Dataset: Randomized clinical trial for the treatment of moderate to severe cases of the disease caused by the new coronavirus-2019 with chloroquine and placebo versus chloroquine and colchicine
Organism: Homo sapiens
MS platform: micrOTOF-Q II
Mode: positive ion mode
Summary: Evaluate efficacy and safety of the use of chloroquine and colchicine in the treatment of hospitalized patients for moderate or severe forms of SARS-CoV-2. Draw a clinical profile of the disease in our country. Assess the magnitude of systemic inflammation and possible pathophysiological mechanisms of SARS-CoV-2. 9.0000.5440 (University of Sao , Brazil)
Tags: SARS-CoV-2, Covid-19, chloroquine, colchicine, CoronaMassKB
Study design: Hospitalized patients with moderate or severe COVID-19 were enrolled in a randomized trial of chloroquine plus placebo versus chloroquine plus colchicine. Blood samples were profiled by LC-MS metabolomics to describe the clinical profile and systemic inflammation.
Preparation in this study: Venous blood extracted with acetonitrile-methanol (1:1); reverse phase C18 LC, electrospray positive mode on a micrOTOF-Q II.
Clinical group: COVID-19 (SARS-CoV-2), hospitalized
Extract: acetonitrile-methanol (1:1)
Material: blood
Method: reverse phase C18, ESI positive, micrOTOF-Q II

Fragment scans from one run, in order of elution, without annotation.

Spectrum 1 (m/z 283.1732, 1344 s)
strong (>30%): 91.047 110.994 122.998 154.035 183.183 193.083 255.064 257.076
medium (5-30%): 262.718

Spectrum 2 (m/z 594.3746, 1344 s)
strong (>30%): 594.373
weak (<5%): 95.083 98.985 104.102 124.996 265.162 289.206 327.202 416.260 451.357

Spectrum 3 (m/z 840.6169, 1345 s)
strong (>30%): 782.575 783.567
medium (5-30%): 784.564
weak (<5%): 184.071 783.810 784.126 785.556 786.603 787.471 798.462

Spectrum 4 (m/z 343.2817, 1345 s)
strong (>30%): 125.001 264.264 327.200
medium (5-30%): 93.058 96.070 133.085 265.287 283.181 309.201 341.372

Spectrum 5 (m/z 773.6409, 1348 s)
strong (>30%): 773.634
medium (5-30%): 518.527 520.513 601.600 717.451
weak (<5%): 512.391 516.471 642.469 731.424 755.604

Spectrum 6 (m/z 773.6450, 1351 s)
strong (>30%): 773.638
medium (5-30%): 104.101 105.110 124.992 184.068 765.599
weak (<5%): 332.044 524.250 748.641 771.380

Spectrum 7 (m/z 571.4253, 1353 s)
strong (>30%): 97.095 309.186 310.191 353.210 354.230 371.218 385.371 491.507 547.343 555.457

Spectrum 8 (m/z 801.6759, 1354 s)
strong (>30%): 124.995 146.974 283.993 621.473 745.469 801.668
medium (5-30%): 119.106 419.241 547.255 784.603

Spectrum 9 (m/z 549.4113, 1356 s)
strong (>30%): 115.083 124.996 296.345 298.338 341.331 353.207 398.254 411.304 503.296 547.362

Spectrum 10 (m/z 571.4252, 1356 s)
strong (>30%): 104.103 371.222
medium (5-30%): 98.974 105.060 133.077 297.355 310.770 342.405 377.315 547.479

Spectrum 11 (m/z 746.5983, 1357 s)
strong (>30%): 744.582 746.599
medium (5-30%): 125.003
weak (<5%): 98.970 184.064 283.976 602.520 649.531 727.522 743.578

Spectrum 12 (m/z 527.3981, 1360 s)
strong (>30%): 133.080 177.109 283.171 309.196 327.199 525.182
medium (5-30%): 341.319 353.282 384.226 503.291

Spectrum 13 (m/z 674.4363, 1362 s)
strong (>30%): 674.435
weak (<5%): 104.102 124.993 267.205 308.305 415.460 418.192 550.344 655.380 672.517

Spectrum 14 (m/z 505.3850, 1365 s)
strong (>30%): 100.960 266.201 283.167 318.196 367.280 385.364 415.225 459.276 486.294 503.305

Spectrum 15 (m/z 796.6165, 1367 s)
strong (>30%): 796.612
medium (5-30%): 125.003 184.065
weak (<5%): 86.090 104.118 115.071 185.092 613.485 745.508 782.622

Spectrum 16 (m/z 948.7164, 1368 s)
strong (>30%): 103.043 104.099 284.003 341.353 352.985 478.312 622.489 696.251 818.643 932.709

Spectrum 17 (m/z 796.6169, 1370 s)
strong (>30%): 796.612
medium (5-30%): 184.082
weak (<5%): 104.106 124.993 293.216 407.290 532.726 613.540 678.043 739.527

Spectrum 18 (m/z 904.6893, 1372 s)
strong (>30%): 89.045 287.212 305.971 466.198 521.108 560.542 619.451 771.505 772.513 888.687

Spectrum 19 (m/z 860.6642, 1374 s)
strong (>30%): 262.243 269.957 341.334 555.796 591.365 725.564 843.624 844.649 846.804
medium (5-30%): 705.529

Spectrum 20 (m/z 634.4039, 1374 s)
strong (>30%): 634.400
medium (5-30%): 124.996 632.607
weak (<5%): 104.101 184.078 308.307 310.306 455.250 492.376 602.377

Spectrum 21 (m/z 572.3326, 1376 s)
strong (>30%): 572.333
medium (5-30%): 97.094 98.984 125.001 199.994 371.217 372.239 501.449 537.382 570.451

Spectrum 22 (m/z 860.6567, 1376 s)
strong (>30%): 262.235 292.019 350.265 351.044 432.200 542.452 767.478 803.561 843.612 844.654

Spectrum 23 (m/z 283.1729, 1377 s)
strong (>30%): 104.044 105.068 126.041 133.086 154.041 241.028
medium (5-30%): 138.002

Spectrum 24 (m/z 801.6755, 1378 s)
strong (>30%): 745.467 801.665
medium (5-30%): 104.113 111.115 283.978 473.961 489.214 565.228 621.481 785.460

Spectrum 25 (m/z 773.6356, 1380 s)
strong (>30%): 773.625
medium (5-30%): 98.982 104.104 124.993 184.066 385.266 756.580 757.586
weak (<5%): 99.073 504.309

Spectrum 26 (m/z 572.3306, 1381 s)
strong (>30%): 91.041 104.100 125.005 133.114 437.178 570.425
medium (5-30%): 93.062 117.089 371.226 507.236

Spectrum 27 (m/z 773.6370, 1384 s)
strong (>30%): 773.631
medium (5-30%): 124.997 385.261 392.286
weak (<5%): 95.076 111.120 184.081 500.306 633.526 756.574

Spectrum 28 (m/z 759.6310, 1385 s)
strong (>30%): 759.626
medium (5-30%): 124.995 184.076
weak (<5%): 98.981 104.103 306.273 741.646 742.599 756.547 757.593

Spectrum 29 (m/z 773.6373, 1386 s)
strong (>30%): 773.630
medium (5-30%): 124.995 184.073 385.287 392.280 756.574
weak (<5%): 95.080 104.103 683.171 757.603

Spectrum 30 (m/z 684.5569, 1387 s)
strong (>30%): 667.532 684.556
medium (5-30%): 341.366 385.369 415.253 623.318 668.539 669.537
weak (<5%): 298.320 623.501

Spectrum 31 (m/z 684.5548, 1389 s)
strong (>30%): 667.528 684.549
medium (5-30%): 131.120 341.336 342.348 415.251 623.530 667.739 668.527 669.536

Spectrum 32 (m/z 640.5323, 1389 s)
strong (>30%): 341.335 623.509 624.508 640.531
medium (5-30%): 342.330 371.220 372.245 385.357 535.454 625.504

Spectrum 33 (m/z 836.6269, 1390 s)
strong (>30%): 124.990 319.233 485.101 544.420 655.472 754.525 771.495 777.563 782.578 783.561

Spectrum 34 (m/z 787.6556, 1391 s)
strong (>30%): 787.655
medium (5-30%): 124.996 184.071
weak (<5%): 98.981 104.103 143.009 520.351 544.790 732.557 769.645

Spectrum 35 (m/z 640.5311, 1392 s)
strong (>30%): 623.507 640.530
medium (5-30%): 283.166 327.205 341.360 371.222 372.231 577.461 579.449 624.501

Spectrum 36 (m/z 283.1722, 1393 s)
strong (>30%): 109.062 139.004 207.232 256.272 280.721

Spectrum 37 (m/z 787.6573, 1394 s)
strong (>30%): 787.655
medium (5-30%): 98.976 124.995 184.073 732.531
weak (<5%): 104.106 120.961 185.073 747.490 769.654

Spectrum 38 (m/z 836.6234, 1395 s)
strong (>30%): 184.067 292.004 313.266 411.722 419.370 614.595 653.595 718.578 782.557 822.431

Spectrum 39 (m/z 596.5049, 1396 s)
strong (>30%): 579.470 580.478 594.363 596.512
medium (5-30%): 91.051 104.098 327.213 387.368 491.435 492.460

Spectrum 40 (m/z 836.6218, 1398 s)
strong (>30%): 836.630
medium (5-30%): 125.000 184.079 322.712 490.238 580.568 588.269 701.352 770.500 793.540

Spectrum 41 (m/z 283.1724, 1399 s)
strong (>30%): 91.058 116.052 123.000 124.918 125.008 133.077 221.077 281.082

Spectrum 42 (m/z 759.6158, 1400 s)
strong (>30%): 124.995 184.075
medium (5-30%): 104.107 741.595 758.101
weak (<5%): 407.300 671.433 740.454 756.531 757.487

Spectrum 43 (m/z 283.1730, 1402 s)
strong (>30%): 117.062 133.085 193.085
medium (5-30%): 263.157

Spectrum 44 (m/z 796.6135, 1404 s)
strong (>30%): 796.609
medium (5-30%): 184.074 561.765 701.473 737.524 740.483
weak (<5%): 104.100 105.093 408.294 738.521

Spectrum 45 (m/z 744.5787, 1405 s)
strong (>30%): 603.528 604.531 744.581
medium (5-30%): 101.055 104.097 124.996 184.077 605.560 741.492 742.497

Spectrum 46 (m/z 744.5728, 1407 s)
strong (>30%): 603.532 604.534 742.503 744.578
medium (5-30%): 125.005 308.286 339.280 601.494 605.538 741.485

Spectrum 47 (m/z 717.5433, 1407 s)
strong (>30%): 575.500 576.501
medium (5-30%): 337.264 577.515 578.532 717.541
weak (<5%): 699.451 701.475 702.469 714.446

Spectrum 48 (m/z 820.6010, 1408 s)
strong (>30%): 124.999 764.550 820.613
medium (5-30%): 104.097 159.158 471.094 808.593 810.671 812.607 813.661

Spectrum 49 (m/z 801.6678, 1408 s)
strong (>30%): 745.475 801.671
medium (5-30%): 125.000 147.018 184.072 264.281 386.266 621.472 679.633 786.550

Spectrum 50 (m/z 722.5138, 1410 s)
strong (>30%): 115.075 284.703 313.722 435.286 453.287 526.359 528.373 578.505 579.529 720.570

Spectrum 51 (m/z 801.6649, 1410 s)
strong (>30%): 801.666
medium (5-30%): 93.064 124.999 184.068 265.297 367.289 386.269 391.975 489.241 764.475

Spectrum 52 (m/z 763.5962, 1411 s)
strong (>30%): 760.598 761.598 763.594
medium (5-30%): 104.100 124.995 184.078 575.495 625.518 627.533
weak (<5%): 576.495

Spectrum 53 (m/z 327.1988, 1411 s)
strong (>30%): 283.164
medium (5-30%): 154.139 281.177 282.314 282.962 300.245

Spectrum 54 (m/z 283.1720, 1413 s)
strong (>30%): 99.000 117.062 118.092 125.007 133.081 147.823 154.035 221.113
medium (5-30%): 114.982

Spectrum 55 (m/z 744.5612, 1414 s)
strong (>30%): 603.530 604.544 742.505
medium (5-30%): 184.074 605.547 741.461
weak (<5%): 104.110 124.989 308.300 731.111

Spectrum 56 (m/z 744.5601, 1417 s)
strong (>30%): 603.531 604.530 742.497
medium (5-30%): 124.999 184.069 605.530
weak (<5%): 268.060 339.282 516.313 547.327

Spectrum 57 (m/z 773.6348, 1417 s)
strong (>30%): 385.271 773.644
medium (5-30%): 91.051 97.072 184.074 387.267 392.281 695.270 756.533 758.540

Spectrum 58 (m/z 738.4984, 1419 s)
strong (>30%): 738.493
medium (5-30%): 120.961
weak (<5%): 98.978 415.219 439.224 575.490 598.488 695.455 695.530 696.461

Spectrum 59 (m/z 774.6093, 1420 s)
strong (>30%): 104.103 123.044 124.994 127.001 137.127 144.097 184.069 385.262 386.273 547.320

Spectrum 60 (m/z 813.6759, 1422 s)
strong (>30%): 813.668
medium (5-30%): 104.099 125.003 184.075 575.503 758.582 796.669
weak (<5%): 575.637 627.250 756.555

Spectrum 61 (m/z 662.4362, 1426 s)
strong (>30%): 662.432
medium (5-30%): 184.069 308.293 367.274 630.362 647.423 648.446 659.652 660.399 660.631

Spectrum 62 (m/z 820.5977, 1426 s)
strong (>30%): 125.000 820.594
medium (5-30%): 98.979 300.178 549.454 566.189 760.514 765.487 800.555 809.633

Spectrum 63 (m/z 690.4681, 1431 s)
strong (>30%): 690.463
weak (<5%): 98.980 104.102 124.996 184.079 276.194 629.532 673.450 686.196 688.464

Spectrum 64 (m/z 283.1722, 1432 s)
strong (>30%): 119.064 124.025 193.086 257.071

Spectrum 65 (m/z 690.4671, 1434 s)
strong (>30%): 690.465
medium (5-30%): 124.994
weak (<5%): 98.979 104.102 184.072 530.518 555.418 672.483 673.450 688.459

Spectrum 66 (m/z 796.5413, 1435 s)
strong (>30%): 796.540
medium (5-30%): 124.995 184.075 614.466 737.452 738.452
weak (<5%): 118.091 611.247 780.583 787.792

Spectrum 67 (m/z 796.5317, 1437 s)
strong (>30%): 737.429 796.536
medium (5-30%): 738.459
weak (<5%): 117.084 125.013 262.195 401.234 531.279 739.445 780.597

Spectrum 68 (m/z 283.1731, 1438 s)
strong (>30%): 117.061 122.995 257.080
medium (5-30%): 139.036

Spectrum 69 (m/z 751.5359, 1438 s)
strong (>30%): 284.694 389.309 395.259 429.807 470.310 511.331 586.410 609.527 644.437 751.543

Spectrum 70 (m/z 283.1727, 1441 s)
strong (>30%): 50.493 89.037 104.054
medium (5-30%): 117.074 164.452

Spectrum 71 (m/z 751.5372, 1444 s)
strong (>30%): 284.701 285.204 291.222 326.084 371.776 407.292 609.518 610.515 690.478 749.554

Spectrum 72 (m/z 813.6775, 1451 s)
strong (>30%): 758.564
medium (5-30%): 184.082 759.567
weak (<5%): 98.982 117.095 125.004 755.229

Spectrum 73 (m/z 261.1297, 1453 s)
strong (>30%): 71.002

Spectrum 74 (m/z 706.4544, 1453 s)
strong (>30%): 689.461 690.466
medium (5-30%): 367.275 650.435 688.441 691.473 703.581 704.546
weak (<5%): 184.073 692.437

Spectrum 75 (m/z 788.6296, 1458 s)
strong (>30%): 788.625
medium (5-30%): 124.998 184.080
weak (<5%): 104.095 105.107 121.097 291.202 670.920 755.509 757.080

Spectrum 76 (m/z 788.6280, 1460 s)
strong (>30%): 788.624
medium (5-30%): 184.071
weak (<5%): 104.101 465.313 523.386 532.238 721.100 758.555 780.544 785.141

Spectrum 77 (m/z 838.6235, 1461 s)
strong (>30%): 146.980 184.084 715.520 773.374 838.632
medium (5-30%): 154.874 467.351 636.567 780.526 782.584

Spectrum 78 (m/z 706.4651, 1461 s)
strong (>30%): 689.458 690.462
medium (5-30%): 125.000 650.428 661.453 688.461 691.456 704.530
weak (<5%): 423.358 692.477

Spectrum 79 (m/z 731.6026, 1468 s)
strong (>30%): 731.595
medium (5-30%): 124.995 184.086 729.576
weak (<5%): 104.105 712.568 713.549 714.491 717.474 728.609

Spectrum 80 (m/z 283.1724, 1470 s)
strong (>30%): 117.062 119.064 126.022 240.149 257.062 264.258

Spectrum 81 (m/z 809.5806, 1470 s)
strong (>30%): 184.080 279.170 285.203 372.249 470.337 526.363 528.365 586.403 644.457 703.489

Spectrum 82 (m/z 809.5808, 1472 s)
strong (>30%): 115.077 284.715 285.202 291.225 313.718 371.746 493.333 533.321 644.443 809.581

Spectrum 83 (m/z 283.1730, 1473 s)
strong (>30%): 133.011 154.042 255.067

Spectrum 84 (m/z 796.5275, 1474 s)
strong (>30%): 796.522
medium (5-30%): 279.257 415.287 737.461 738.455 739.463 760.555 780.540
weak (<5%): 371.762 781.578

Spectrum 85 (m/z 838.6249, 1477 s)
strong (>30%): 838.624
medium (5-30%): 98.987 124.993 184.081 291.207 292.223 552.344 669.456 704.552 830.678

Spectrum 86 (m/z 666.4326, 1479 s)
strong (>30%): 537.339 538.345 621.435 622.422 649.429 650.447
medium (5-30%): 478.323 550.345 606.411 653.405

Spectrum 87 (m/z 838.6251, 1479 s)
strong (>30%): 838.630
medium (5-30%): 347.238 440.313 562.248 620.902 626.835 644.455 758.569 760.518 816.561

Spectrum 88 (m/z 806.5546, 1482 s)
strong (>30%): 313.734 400.798 586.415 650.434 651.443 690.464 691.464
medium (5-30%): 124.993 261.708 652.453

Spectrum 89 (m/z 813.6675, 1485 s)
strong (>30%): 758.565
medium (5-30%): 117.094 185.084 447.325 759.577
weak (<5%): 313.716 487.835 521.354 584.904 589.952

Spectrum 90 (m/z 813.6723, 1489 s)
strong (>30%): 758.565
medium (5-30%): 184.068 313.731 337.252 396.265 435.301 756.511 758.815 759.561 813.665

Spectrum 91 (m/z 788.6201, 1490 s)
strong (>30%): 788.615
medium (5-30%): 124.997
weak (<5%): 93.063 184.071 462.299 603.548 722.587 766.610 771.637 785.578

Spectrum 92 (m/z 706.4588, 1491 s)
strong (>30%): 689.457 690.459
medium (5-30%): 124.996 184.066 650.440 663.453 688.441 691.451 704.541
weak (<5%): 661.448

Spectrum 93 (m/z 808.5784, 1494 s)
strong (>30%): 115.073 184.066 284.700 342.753 808.584
medium (5-30%): 124.992 444.812 751.518 761.527 792.676

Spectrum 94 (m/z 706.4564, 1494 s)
strong (>30%): 689.463 690.458
medium (5-30%): 184.073 691.474
weak (<5%): 105.005 367.291 647.345 688.436 703.545 704.508

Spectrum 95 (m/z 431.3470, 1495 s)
strong (>30%): 413.343 415.250 431.350
medium (5-30%): 123.076 137.054 151.067 287.260 311.275 327.216 402.309

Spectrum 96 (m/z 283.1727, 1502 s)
strong (>30%): 98.994 101.070 105.024 107.072 131.071 133.086 264.112 265.138
medium (5-30%): 119.079

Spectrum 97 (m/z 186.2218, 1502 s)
strong (>30%): 130.155
medium (5-30%): 100.106 131.172

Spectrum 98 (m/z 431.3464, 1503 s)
strong (>30%): 431.347
medium (5-30%): 93.069 129.087 369.312 395.324 402.326 403.335 413.332 415.320 429.362

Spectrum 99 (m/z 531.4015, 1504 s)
strong (>30%): 101.068 104.997 345.214 389.278
medium (5-30%): 103.036 129.032 273.193 291.180 292.176 390.260

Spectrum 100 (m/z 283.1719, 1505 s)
strong (>30%): 128.050 133.079 210.221 245.734 261.115 269.032
medium (5-30%): 134.051
